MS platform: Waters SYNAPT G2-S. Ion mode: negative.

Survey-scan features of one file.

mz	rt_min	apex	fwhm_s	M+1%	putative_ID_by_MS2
260.872	0.70	4.0e3	17	-
165.040	0.76	3.1e4	12	-
124.991	0.76	8.1e3	12	-
101.025	0.76	3.9e3	17	-
176.936	0.76	3.7e3	12	-
173.009	0.85	1.0e5	13	-
216.909	0.85	3.7e4	20	-
254.981	0.85	3.2e4	17	-
124.007	0.85	2.9e4	17	-
194.928	0.85	1.6e4	13	-
119.035	0.85	8.2e3	25	-
175.025	0.85	7.4e3	17	-
336.863	0.85	6.3e3	17	-
232.883	0.85	5.1e3	13	-
218.905	0.85	3.1e3	17	-
190.018	0.85	3.0e3	13	-
115.004	0.85	3.0e3	13	-
167.021	0.91	7.5e4	12	6	C5H3N4O3-
129.019	0.91	2.5e4	25	7
261.027	0.91	8.4e3	20	-
205.035	0.91	6.5e3	25	-
147.030	0.91	4.9e3	24	-
424.047	0.91	3.8e3	24	-
191.020	0.99	5.1e5	15	5	C6H7O7-
111.009	0.99	2.9e5	20	5
173.987	0.99	1.6e4	12	-
381.029	0.99	4.9e3	12	-
130.999	0.99	4.2e3	15	-
341.899	0.99	3.3e3	20	-
405.027	1.04	3.0e4	17	14
310.968	1.04	1.8e4	20	7
188.987	1.04	1.7e4	17	-
332.951	1.04	9.8e3	17	-
435.957	1.04	8.5e3	17	-
427.009	1.04	7.8e3	17	-
430.918	1.04	3.9e3	17	-
524.978	1.04	3.5e3	17	-
442.982	1.04	2.9e3	12	-
421.001	1.04	2.7e3	17	13
457.939	1.04	2.5e3	17	-
363.880	1.04	2.3e3	17	-
173.093	1.10	4.2e3	24	-
268.997	1.10	3.3e3	15	-
216.098	1.10	3.1e3	20	-
448.991	1.10	3.0e3	15	-
387.017	1.10	2.8e3	15	-
240.051	1.18	1.3e4	13	-
302.051	1.18	1.3e4	13	19
342.043	1.18	1.1e4	13	-
128.035	1.18	7.2e3	17	-
188.056	1.18	4.0e3	28	-
249.007	1.18	3.4e3	17	-
365.134	1.18	3.4e3	20	-
110.025	1.18	2.4e3	28	-
220.976	1.18	2.3e3	20	-
260.023	1.24	1.7e5	17	9	C9H10NO6S-
227.997	1.24	3.6e4	20	9	C8H6NO5S-
282.005	1.24	3.1e4	17	12
222.992	1.24	1.7e4	17	-
279.071	1.24	8.6e3	17	-
189.040	1.24	8.3e3	17	-
379.972	1.24	6.1e3	17	-
180.066	1.24	5.7e3	17	-
301.055	1.24	4.2e3	21	-
381.048	1.24	3.4e3	17	-
215.103	1.24	2.7e3	21	-
148.040	1.24	2.5e3	21	-
218.997	1.32	1.9e4	16	7	C7H7O6S-
197.068	1.32	1.4e4	13	-
225.063	1.32	1.4e4	13	-
147.030	1.32	9.4e3	16	-
214.018	1.32	5.4e3	16	-
190.966	1.32	4.5e3	16	-
117.019	1.32	3.7e3	13	-
245.114	1.32	3.0e3	21	-
192.981	1.38	2.0e4	16	-
263.023	1.38	2.0e4	13	9
191.002	1.38	4.4e3	20	-
147.066	1.38	3.0e3	33	-
324.072	1.46	8.4e3	15	-
232.976	1.46	7.1e3	15	-
167.035	1.46	2.9e3	15	-
216.034	1.46	2.5e3	15	-
232.028	1.52	2.3e4	16	10	C8H10NO5S-
197.045	1.52	2.0e4	16	-
188.986	1.52	1.5e4	16	-
243.992	1.52	8.2e3	16	-	C8H6NO6S-
161.046	1.52	5.2e3	16	-
142.051	1.52	4.5e3	16	-
152.072	1.52	2.5e3	12	-
229.069	1.52	2.4e3	16	-
188.002	1.57	2.8e4	15	-	C6H6NO4S-
180.053	1.57	1.2e4	15	-
319.066	1.57	1.1e4	15	-
138.056	1.57	1.0e4	15	-
328.045	1.57	9.8e3	15	14
144.067	1.57	5.4e3	15	-
108.046	1.57	3.7e3	15	-
230.049	1.65	1.8e4	16	-
215.103	1.65	1.3e4	16	-
